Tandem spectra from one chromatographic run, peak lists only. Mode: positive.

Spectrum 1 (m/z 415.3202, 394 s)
# m/z  Intensität
255.2112  1000
173.1330  846
89.0604  686
121.1017  681
397.3110  664
159.1174  614
95.0862  593
107.0861  582
133.1015  551
161.1329  519
119.0861  518
109.1018  517
147.1173  511
81.0706  487
187.1489  436
379.3008  432
135.1173  428
93.0706  386
175.1485  368
149.1330  345
85.0654  330
64.0416  325
235.1697  315
105.0705  282
145.1015  281
201.1642  279
189.1647  276
199.1482  274
123.1173  273
185.1332  238
227.1798  237
69.0707  235
415.3253  221
171.1174  208
239.1796  207
273.2221  189

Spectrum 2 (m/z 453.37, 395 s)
# m/z  Intensität
95.0858  1000
121.1013  958
109.1013  930
107.0858  917
123.1168  878
83.0860  722
81.0704  695
161.1322  693
135.1167  660
147.1167  654
173.1323  624
187.1478  613
175.1479  611
69.0704  597
133.1012  547
119.0856  546
93.0702  428
159.1166  419
149.1325  409
199.1478  375
145.1010  352
185.1325  336
105.0701  333
55.0549  325
97.1015  316
189.1633  298
203.1427  295
57.0705  251
163.1478  245
157.1013  239
201.1640  239
205.1586  237
171.1168  228
213.1631  220
191.1429  218
239.1788  204

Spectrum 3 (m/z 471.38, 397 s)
# m/z  Intensität
471.3848  1000
107.0861  516
123.1172  393
95.0861  351
121.1016  335
331.2639  309
109.1017  289
161.1328  265
81.0705  261
135.1171  239
119.0860  232
147.1172  228
69.0706  213
64.0936  157
133.1013  156
175.1487  147
93.0705  144
189.1639  131
105.0705  128
149.1327  125
159.1171  122
173.1332  110
149.0965  110
203.1430  101
187.1487  97
135.0807  96
145.1016  91
97.1017  89
83.0862  87
201.1641  86
243.1745  85
55.0550  84
121.0651  84
235.1687  84
123.0807  75
79.0550  74

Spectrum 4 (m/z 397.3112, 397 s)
# m/z  Intensität
95.0862  1000
175.1485  999
187.1487  940
161.1328  916
119.0860  859
173.1328  858
147.1172  851
107.0861  842
121.1017  799
133.1016  768
379.3002  766
159.1173  734
135.1172  718
397.3115  668
81.0706  635
205.1591  603
109.1018  589
201.1643  530
145.1016  507
149.1328  486
105.0705  486
93.0706  473
199.1486  420
189.1646  368
123.1174  355
185.1328  318
217.1592  304
69.0706  288
171.1170  283
131.0860  264
215.1802  256
213.1643  250
85.0655  249
361.2892  237
193.1592  234
241.1955  231

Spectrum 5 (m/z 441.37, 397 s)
# m/z  Intensität
109.1017  1000
95.0862  538
107.0861  536
121.1017  444
81.0706  413
135.1173  371
69.0707  316
133.1015  288
161.1330  286
119.0860  284
147.1172  277
123.1172  244
110.1051  242
149.1329  234
159.1173  232
93.0705  203
175.1488  203
173.1330  200
189.1644  191
67.0550  189
187.1485  170
105.0704  156
145.1015  140
163.1486  139
191.1799  121
83.0863  120
201.1645  107
108.0894  106
162.1362  105
188.1521  105
176.1520  101
137.1327  100
122.1049  97
203.1803  93
174.1364  92
55.0551  90

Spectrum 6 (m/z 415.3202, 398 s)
# m/z  Intensität
119.0856  1000
173.1324  917
147.1166  887
107.0857  871
95.0858  862
187.1480  860
175.1479  858
121.1012  815
161.1323  797
133.1010  756
109.1013  717
135.1168  717
261.1842  705
159.1167  603
397.3096  589
145.1011  571
81.0704  562
105.0701  525
415.3216  503
205.1588  484
85.0652  459
93.0703  455
201.1637  413
149.1324  402
379.2994  400
123.1167  392
189.1637  381
191.1425  353
64.0413  321
199.1483  320
255.2104  316
123.0807  307
109.0650  306
243.1735  274
185.1327  267
131.0853  242

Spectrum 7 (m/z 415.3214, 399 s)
# m/z  Intensität
261.1852  1000
95.0861  951
107.0860  932
147.1171  830
121.1016  812
133.1015  766
135.1171  757
109.1016  748
119.0859  740
81.0705  736
187.1484  730
161.1327  667
173.1328  641
145.1013  547
123.1172  514
85.0654  493
175.1486  481
159.1170  480
262.1886  475
93.0704  469
189.1642  457
149.1327  455
105.0704  454
109.0652  429
398.3142  419
397.3111  398
205.1591  391
243.1745  380
415.3214  354
123.0808  331
64.0109  256
201.1644  247
69.0706  246
188.1519  245
199.1483  242
235.1698  240

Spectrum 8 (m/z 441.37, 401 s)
# m/z  Intensität
109.1013  1000
95.0858  906
69.0704  794
121.1012  710
262.1879  700
107.0857  692
81.0703  608
135.1166  516
261.1844  496
119.0855  469
147.1165  449
288.2032  414
123.1167  412
133.1010  391
149.1323  381
161.1323  344
173.1322  337
175.1482  309
110.1046  308
93.0702  303
159.1166  293
187.1480  260
189.1638  245
287.2001  226
105.0699  225
145.1009  221
83.0859  218
244.1772  201
67.0548  198
137.1323  198
96.0891  191
201.1639  187
57.0705  178
55.0547  171
174.1358  167
163.1482  162

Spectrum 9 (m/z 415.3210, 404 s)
# m/z  Intensität
173.1326  1000
175.1483  755
119.0858  727
121.1015  677
187.1482  666
161.1326  622
133.1013  621
95.0860  606
107.0859  593
147.1170  539
159.1169  530
397.3104  516
255.2107  502
81.0704  448
85.0653  440
398.3140  414
109.1015  397
229.1952  361
135.1170  355
199.1483  350
201.1640  332
149.1327  322
105.0703  310
145.1013  297
379.2995  297
205.1589  277
185.1325  276
174.1360  274
93.0703  273
191.1431  260
256.2137  248
189.1643  240
380.3036  237
123.1170  215
171.1169  201
176.1516  195

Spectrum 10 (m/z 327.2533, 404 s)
# m/z  Intensität
57.0707  1000
127.1121  176
109.1017  138
67.0550  94
75.0268  38
63.9800  34
58.0740  28
93.0372  22

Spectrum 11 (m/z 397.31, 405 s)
# m/z  Intensität
175.1485  1000
121.1016  796
95.0861  769
173.1328  745
107.0860  739
119.0860  703
397.3112  690
187.1485  687
133.1016  634
159.1172  634
147.1170  623
161.1327  610
109.1017  582
379.3001  494
149.1328  470
93.0706  458
105.0704  458
81.0706  433
135.1172  420
145.1014  412
199.1487  411
69.0706  393
205.1591  391
201.1643  373
185.1327  367
85.0655  364
255.2112  327
123.1171  323
64.0496  312
203.1430  281
229.1958  260
189.1645  251
191.1431  236
171.1169  228
149.0964  218
239.1799  209

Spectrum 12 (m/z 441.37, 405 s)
# m/z  Intensität
235.1697  1000
109.1017  471
95.0861  453
189.1642  402
81.0706  337
107.0861  316
121.1016  310
133.1015  304
147.1172  298
119.0859  298
135.1171  263
69.0706  240
123.1172  203
161.1329  185
149.1328  163
83.0862  154
159.1172  142
93.0705  141
105.0704  130
173.1329  128
288.2052  120
175.1484  114
187.1485  108
145.1017  100
163.1486  96
57.0708  95
236.1724  95
64.0545  94
262.1891  92
261.1852  86
97.1018  85
441.3719  85
201.1642  85
55.0551  84
110.1051  82
67.0550  80

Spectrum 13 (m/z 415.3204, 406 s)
# m/z  Intensität
173.1328  1000
119.0859  792
95.0860  691
187.1482  670
175.1485  642
107.0860  580
121.1014  568
147.1170  560
161.1327  558
133.1013  543
397.3111  522
159.1170  500
255.2106  455
85.0653  405
145.1013  395
109.1017  385
229.1951  382
379.3009  379
81.0706  369
201.1640  350
135.1170  327
199.1481  320
205.1592  317
149.1326  313
93.0705  287
191.1434  287
185.1327  276
189.1638  244
105.0705  236
203.1433  205
123.1172  201
171.1167  184
227.1804  182
217.1591  172
415.3205  164
193.1590  156

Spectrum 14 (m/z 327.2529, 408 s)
# m/z  Intensität
57.0707  1000
127.1120  190
109.1017  115
67.0549  82
75.0267  38
64.0594  29
58.0740  24

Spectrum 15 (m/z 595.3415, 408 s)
# m/z  Intensität
529.2830  1000
511.2719  801
531.2986  436
495.2405  353
480.2172  236
496.2474  211
530.2863  210
512.2753  164
532.3028  112
513.2845  60
81.0705  56
494.2319  45
109.0653  39
481.2153  37
309.0996  33
497.2524  32
255.0530  26
95.0859  23
119.0862  20

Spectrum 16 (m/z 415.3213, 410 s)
# m/z  Intensität
235.1694  1000
189.1640  351
147.1170  324
95.0860  288
133.1013  208
107.0860  196
119.0858  189
121.1014  173
109.1016  172
81.0704  166
135.1171  130
105.0703  126
93.0704  123
236.1727  117
161.1329  114
415.3230  109
89.0603  108
187.1482  102
145.1015  99
205.1587  99
69.0706  83
149.1325  83
85.0653  81
173.1328  80
123.1172  80
175.1484  78
159.1172  74
57.0707  73
83.0860  49
177.1640  47
97.1016  47
190.1678  46
397.3088  41
55.0549  38
135.0805  38
67.0548  38

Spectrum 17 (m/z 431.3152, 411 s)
# m/z  Intensität
251.1638  1000
187.1479  474
147.1167  443
145.1011  414
311.2938  335
121.1013  326
161.1323  213
111.0443  204
107.0857  197
205.1584  196
133.1012  193
119.0856  172
95.0859  168
81.0703  147
109.1014  143
159.1164  136
252.1670  126
135.1168  122
105.0700  120
177.1637  117
312.2976  113
85.0652  111
93.0702  96
137.0594  92
163.1478  91
149.0961  87
163.1114  81
123.1169  81
135.0804  68
69.0705  62
131.0856  62
173.1324  59
255.1733  57
109.0650  55
123.0806  53
57.0705  53

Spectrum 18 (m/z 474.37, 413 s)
# m/z  Intensität
107.0858  1000
95.0859  891
109.1015  877
121.1014  793
133.1012  748
119.0857  723
81.0704  634
147.1169  530
93.0703  524
135.1169  494
161.1326  490
173.1324  454
69.0705  426
105.0701  400
159.1169  400
145.1013  396
189.1639  395
123.1170  328
187.1480  327
149.1326  262
171.1169  240
67.0549  239
175.1481  238
185.1321  221
235.1693  207
55.0549  186
199.1484  185
83.0860  175
201.1635  170
131.0855  167
157.1010  164
239.1787  140
213.1637  139
123.0806  136
57.0706  133
225.1646  133

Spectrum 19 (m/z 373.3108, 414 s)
# m/z  Intensität
373.3108  1000
233.1903  201
95.0861  144
137.1327  86
219.1748  73
81.0706  63
121.1016  60
109.1017  57
149.1327  52
149.0965  50
123.1173  43
205.1592  40
63.9557  37
163.1481  36
135.1170  33
57.0707  31
161.1328  30
107.0861  30
187.1481  29
217.1592  26
243.1748  25
355.3001  24
203.1433  24
231.1750  23
135.0804  22
151.1485  22
337.2901  22
175.1484  21
69.0706  19
205.1957  18
93.0706  17
177.1641  17
189.1643  17
249.1855  17
121.0652  17
234.1944  17

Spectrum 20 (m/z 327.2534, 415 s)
# m/z  Intensität
57.0707  1000
127.1121  166
109.1017  128
67.0550  87
75.0268  31
63.9584  30
58.0741  25

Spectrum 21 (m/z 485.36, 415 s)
# m/z  Intensität
121.1017  1000
95.0861  956
109.1017  912
69.0707  832
107.0860  827
81.0705  679
83.0863  642
119.0859  620
159.1171  581
135.1171  570
93.0704  562
133.1015  510
123.1173  501
147.1173  485
173.1330  423
97.1019  403
161.1328  396
149.1329  350
55.0550  345
177.1277  342
145.1015  314
57.0707  285
189.1640  272
199.1483  264
187.1487  250
105.0705  250
175.1483  245
175.1115  243
161.0966  243
219.1387  227
189.1276  213
157.1018  213
185.1334  211
425.3435  206
137.1326  200
149.0962  195

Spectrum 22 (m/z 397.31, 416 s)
# m/z  Intensität
95.0862  1000
201.1641  962
135.1171  848
133.1016  813
159.1172  753
121.1016  734
119.0860  721
147.1171  712
109.1017  677
107.0861  644
81.0706  635
145.1014  549
189.1642  527
173.1329  466
123.1172  439
187.1485  438
203.1801  399
161.1328  394
397.3126  375
93.0705  371
175.1485  364
149.1329  351
105.0704  336
215.1798  319
69.0706  300
177.1279  298
195.1381  269
131.0859  210
55.0550  196
199.1482  187
67.0550  183
83.0861  173
171.1169  167
57.0707  163
137.1328  154
99.0447  150

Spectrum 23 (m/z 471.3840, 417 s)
# m/z  Intensität
471.3848  1000
95.0860  494
121.1015  361
109.1016  352
107.0859  344
331.2631  325
123.1171  310
161.1327  289
69.0706  259
81.0705  256
135.1170  225
119.0858  223
147.1170  219
133.1013  202
189.1277  174
149.1328  161
149.0963  161
83.0861  156
93.0704  150
329.2470  142
243.1743  127
175.1485  115
159.1171  113
163.1483  112
135.0806  106
105.0703  103
121.0652  103
187.1487  96
173.1327  95
317.2478  90
145.1014  86
67.0549  83
137.1326  82
97.1016  82
203.1430  81
205.1591  81

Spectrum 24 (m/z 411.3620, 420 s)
# m/z  Intensität
95.0859  1000
163.1481  823
107.0858  602
121.1014  542
109.1015  521
149.1325  488
189.1637  434
81.0704  387
135.1169  378
175.1481  281
203.1793  277
119.0857  265
161.1324  260
177.1637  244
93.0703  232
147.1168  229
133.1012  217
123.1170  188
105.0702  145
191.1796  135
187.1481  127
69.0705  125
231.2107  106
411.3632  105
83.0860  96
137.1325  94
201.1633  92
159.1171  84
145.1013  82
67.0549  81
215.1792  76
173.1324  74
179.1432  70
97.1018  70
164.1517  70
79.0545  68

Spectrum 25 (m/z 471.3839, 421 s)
# m/z  Intensität
251.1641  1000
187.1482  505
145.1013  466
121.1014  252
133.1014  189
205.1589  183
107.0859  181
95.0860  178
135.1170  171
109.1014  170
147.1169  167
81.0705  137
161.1327  136
159.1168  124
177.1640  124
149.1326  123
119.0858  116
252.1678  112
69.0705  107
149.0963  101
163.1118  98
163.1482  96
111.0444  91
83.0861  89
123.1170  84
93.0703  76
105.0701  76
57.0706  70
188.1516  70
97.1016  68
131.0856  67
135.0807  66
55.0549  64
109.0652  44
137.0597  43
123.0806  41

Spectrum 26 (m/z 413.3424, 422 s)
# m/z  Intensität
95.0860  1000
137.1326  951
81.0704  653
109.1015  344
123.1171  268
121.1014  166
135.1168  156
107.0859  156
149.1326  133
69.0704  119
163.1482  110
64.0625  103
161.1327  103
57.0706  97
147.1166  90
83.0861  86
93.0702  74
67.0549  70
217.1948  69
133.1013  67
175.1480  64
119.0856  55
138.1358  54
189.1641  52
191.1795  51
159.1166  50
227.1798  49
96.0892  48
187.1484  45
97.1016  44
173.1327  43
177.1640  43
199.1482  42
55.0550  41
151.1485  39
105.0700  38

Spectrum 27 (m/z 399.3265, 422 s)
# m/z  Intensität
135.1171  1000
95.0861  977
109.1016  639
121.1015  633
149.1327  609
147.1170  584
81.0705  503
107.0859  476
133.1014  386
191.1797  359
203.1798  343
119.0858  341
195.1381  337
123.1172  333
177.1277  326
161.1326  325
69.0706  271
93.0704  220
217.1954  208
83.0861  189
63.9807  186
137.1325  178
105.0703  176
99.0445  164
207.1383  149
205.1954  148
55.0550  141
163.1482  138
101.0602  136
189.1639  135
159.1170  135
97.1017  127
175.1481  127
57.0707  119
173.1333  97
181.1227  82

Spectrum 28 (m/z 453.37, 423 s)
# m/z  Intensität
121.1016  1000
109.1016  758
95.0861  669
123.1172  635
107.0860  492
273.1854  490
135.1171  464
69.0706  458
81.0705  422
135.0808  409
119.0859  367
97.1017  315
147.1172  310
83.0862  308
133.1015  300
173.1328  292
161.1329  281
149.1327  255
93.0705  251
55.0551  247
187.1484  229
159.1171  224
145.1012  215
57.0707  214
189.1639  205
299.2371  198
205.1589  196
233.1541  179
229.1592  169
215.1430  165
163.1123  157
105.0706  152
173.0963  148
161.0964  148
171.1171  138
185.1326  138

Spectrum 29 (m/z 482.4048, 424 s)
# m/z  Intensität
89.0601  1000
133.0859  332
177.1121  41
71.0860  38
57.0705  37
90.0635  31
81.0703  31
95.0858  26
87.0447  22

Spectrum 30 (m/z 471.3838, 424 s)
# m/z  Intensität
251.1643  1000
187.1484  596
145.1014  423
121.1016  347
95.0861  251
205.1589  214
109.1015  207
135.1172  203
107.0860  196
147.1170  191
133.1014  189
111.0445  186
81.0705  175
63.9846  164
177.1639  163
119.0859  149
161.1327  143
123.1172  135
69.0706  133
97.1017  128
163.1118  122
149.1326  119
252.1680  118
159.1173  115
163.1485  106
83.0861  101
149.0965  97
135.0809  95
93.0704  89
55.0551  76
57.0706  73
137.0598  68
105.0705  65
123.0809  64
188.1520  56
131.0860  55

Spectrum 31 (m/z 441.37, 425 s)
# m/z  Intensität
121.1015  1000
109.1016  665
95.0860  646
107.0860  514
135.1170  458
69.0706  422
81.0705  409
287.2370  333
123.1171  329
133.1013  321
119.0858  306
147.1170  296
423.3639  285
159.1169  268
83.0861  256
187.1485  243
161.1326  239
173.1329  235
149.1327  231
93.0704  230
135.0807  201
57.0706  200
175.1485  198
441.3755  188
189.1643  177
145.1014  177
201.1639  176
97.1017  163
71.0862  144
105.0703  142
171.1171  137
137.1326  136
55.0550  135
185.1329  134
405.3518  125
213.1643  124

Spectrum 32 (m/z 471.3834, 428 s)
# m/z  Intensität
251.1643  1000
109.1016  964
95.0860  914
121.1015  827
123.1173  706
107.0860  705
187.1482  661
69.0706  657
145.1015  626
229.1591  604
135.1170  547
81.0705  464
119.0858  461
133.1014  436
83.0863  422
97.1018  362
147.1172  361
205.1592  349
93.0704  297
189.1643  295
159.1170  289
189.1273  288
161.1326  274
149.1325  269
111.0445  269
55.0549  268
64.0145  261
215.1435  258
135.0803  256
187.1119  239
329.2479  238
235.1694  235
163.1122  234
175.1478  231
175.1117  218
149.0963  213

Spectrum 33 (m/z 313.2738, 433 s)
# m/z  Intensität
57.0707  1000
71.0862  792
95.0860  425
85.1018  421
57.0343  309
81.0705  287
83.0861  225
109.1016  204
69.0706  194
67.0549  167
97.1018  116
90.0556  101
123.1173  95
313.2769  95
63.9872  85
55.0550  83
89.0603  52
103.0756  48
121.1014  40
107.0858  35
137.1327  34
93.0703  33
257.2474  32
218.8685  32
111.1169  29
132.1019  29
159.1170  28
133.1012  28
72.0894  27
135.1165  26
96.0894  26
117.0911  24
99.0807  24
58.0739  23
110.1053  22

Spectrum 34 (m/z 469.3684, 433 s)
# m/z  Intensität
121.1014  1000
95.0860  915
109.1015  715
69.0705  697
107.0859  628
123.1170  626
81.0705  577
161.0962  476
135.1169  468
63.9590  443
316.2404  411
55.0550  407
83.0861  404
119.0857  391
133.1015  382
93.0703  358
97.1017  354
147.1170  350
159.1166  335
187.1482  323
161.1319  312
149.1323  291
173.1327  276
57.0706  275
105.0703  270
145.1012  264
137.1328  232
215.1435  224
189.1276  219
185.1330  213
147.0808  202
67.0550  199
201.1273  181
203.1430  180
187.1122  179
163.1483  178

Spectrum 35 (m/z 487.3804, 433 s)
# m/z  Intensität
316.2397  1000
95.0860  752
121.1015  730
107.0860  634
161.0960  602
109.1015  564
135.1170  525
69.0705  500
81.0704  454
123.1173  350
119.0859  345
83.0861  329
133.1015  327
163.1118  310
205.1222  287
317.2450  282
93.0702  281
203.1069  274
161.1326  271
147.1170  268
55.0551  250
97.1017  247
159.1160  245
145.1014  244
149.1318  241
57.0705  217
175.1489  216
173.1326  213
189.1279  210
189.1641  202
105.0704  200
163.1483  196
147.0808  190
149.0964  181
217.1232  178
135.0806  175

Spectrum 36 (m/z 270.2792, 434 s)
# m/z  Intensität
158.1540  1000
71.0862  878
57.0706  771
270.2790  766
159.1574  64
72.0894  32
58.0740  24
69.0706  21

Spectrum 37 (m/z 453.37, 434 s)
# m/z  Intensität
109.1015  1000
95.0860  859
121.1014  709
69.0706  558
81.0704  539
187.1481  524
119.0858  515
123.1171  482
107.0858  455
135.1169  442
83.0861  416
161.1324  381
173.1325  369
147.1169  343
133.1013  341
149.1326  332
159.1169  306
189.1638  305
89.0602  297
215.1433  297
145.1010  296
93.0703  281
57.0706  265
97.1018  258
105.0703  248
217.1588  224
435.3651  222
55.0550  222
233.1532  218
191.1429  217
163.1480  214
71.0861  203
67.0549  194
185.1325  180
175.1484  179
199.1479  170

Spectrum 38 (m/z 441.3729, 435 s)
# m/z  Intensität
121.1017  1000
95.0862  630
109.1018  618
123.1174  455
107.0861  427
147.1173  412
119.0859  363
81.0706  347
133.1015  333
135.1172  332
69.0706  299
189.1643  270
161.1326  265
149.1328  259
159.1172  247
93.0706  221
83.0863  221
175.1487  198
201.1643  196
203.1794  185
63.9896  176
105.0705  175
187.1487  173
163.1485  171
423.3642  171
173.1331  154
137.1330  154
145.1015  154
287.2377  146
191.1799  136
171.1176  119
97.1020  113
441.3718  96
157.1016  91
199.1486  91
57.0707  89

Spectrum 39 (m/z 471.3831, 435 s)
# m/z  Intensität
69.0707  1000
251.1638  492
121.1016  448
187.1485  428
83.0863  420
95.0861  384
145.1014  329
109.1017  328
135.1171  290
107.0861  276
133.1015  249
81.0706  235
57.0708  227
161.1330  226
123.1172  219
97.1018  219
147.1171  203
119.0861  202
159.1171  199
149.1328  182
55.0551  179
173.1329  157
205.1596  144
93.0705  139
173.0964  135
71.0863  125
275.2014  121
163.1120  120
189.1644  120
199.1486  114
453.3766  113
329.2478  109
177.1643  107
225.1642  106
171.1168  105
163.1483  104

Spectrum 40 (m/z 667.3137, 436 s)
# m/z  Intensität
607.2920  1000
667.3130  373
608.2952  250
461.2334  104
460.2247  69
593.2741  54
473.2346  48
459.2183  47
487.2500  41
533.2574  41
575.2657  36
635.2875  36
515.2452  26
639.3171  24
547.2739  23
579.2907  22

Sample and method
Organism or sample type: Euphorbiaceae
Acquired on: Q-Exactive Plus
Study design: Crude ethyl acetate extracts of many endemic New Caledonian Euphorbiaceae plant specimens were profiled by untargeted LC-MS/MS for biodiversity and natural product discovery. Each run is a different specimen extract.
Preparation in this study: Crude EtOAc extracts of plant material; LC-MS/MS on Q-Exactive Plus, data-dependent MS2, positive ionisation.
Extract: ethyl acetate
Material: plant crude extract
Method: Q-Exactive Plus, ddMS2, positive mode
Setting: New Caledonia
Title: New Caledonian Euphorbiaceae part2
